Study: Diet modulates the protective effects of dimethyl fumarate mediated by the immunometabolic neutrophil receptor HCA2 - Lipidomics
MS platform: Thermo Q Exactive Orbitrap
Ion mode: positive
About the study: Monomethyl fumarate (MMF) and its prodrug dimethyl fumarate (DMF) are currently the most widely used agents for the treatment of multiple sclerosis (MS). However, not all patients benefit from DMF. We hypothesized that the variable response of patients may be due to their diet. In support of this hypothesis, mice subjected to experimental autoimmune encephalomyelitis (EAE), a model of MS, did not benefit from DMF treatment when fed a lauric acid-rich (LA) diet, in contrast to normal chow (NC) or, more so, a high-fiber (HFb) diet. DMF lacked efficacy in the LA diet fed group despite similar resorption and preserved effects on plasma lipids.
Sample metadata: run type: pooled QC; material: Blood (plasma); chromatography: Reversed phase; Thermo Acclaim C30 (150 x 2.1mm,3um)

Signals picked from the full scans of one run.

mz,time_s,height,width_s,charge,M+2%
1619.328,909,2.3e6,9,1,61
822.633,909,2.1e6,17,-,-
659.522,909,1.4e6,21,1,12
839.700,909,1.1e6,20,1,15
826.569,909,1.0e6,14,1,21
654.566,909,8.6e5,27,-,-
894.559,909,4.0e5,15,1,-
861.684,909,3.6e5,17,-,-
836.617,909,2.3e5,28,-,-
974.606,909,2.1e5,26,-,-
1687.311,909,2.0e5,9,-,-
630.619,912,5.5e6,13,1,10
668.595,912,2.8e6,11,1,-
1642.339,912,1.1e6,11,1,54
628.603,912,1.0e6,11,1,-
612.608,912,8.3e5,13,1,-
900.651,912,7.6e5,10,1,-
646.613,912,5.7e5,11,1,-
1648.308,912,4.5e5,8,1,61
914.661,912,3.8e5,15,1,-
648.629,912,2.9e5,10,1,-
1012.735,912,2.8e5,8,-,-
1633.308,912,2.7e5,12,1,-
833.585,912,2.1e5,22,-,-
1217.576,912,2.0e5,14,-,-
800.623,912,1.7e5,21,-,-
908.623,912,1.6e5,17,-,-
810.683,915,7.7e6,10,1,20
892.681,915,1.6e6,16,1,20
669.543,915,9.1e5,13,1,-
890.623,915,3.7e5,18,1,-
1036.627,915,3.5e5,10,1,-
1104.617,915,1.9e5,9,-,-
968.638,915,1.6e5,12,-,-
1369.386,915,1.6e5,9,1,-
685.538,916,1.6e6,12,1,12
680.583,916,8.7e5,12,1,-
1217.824,916,3.0e5,11,1,-
1195.842,916,3.0e5,9,-,-
774.602,916,2.2e5,11,1,-
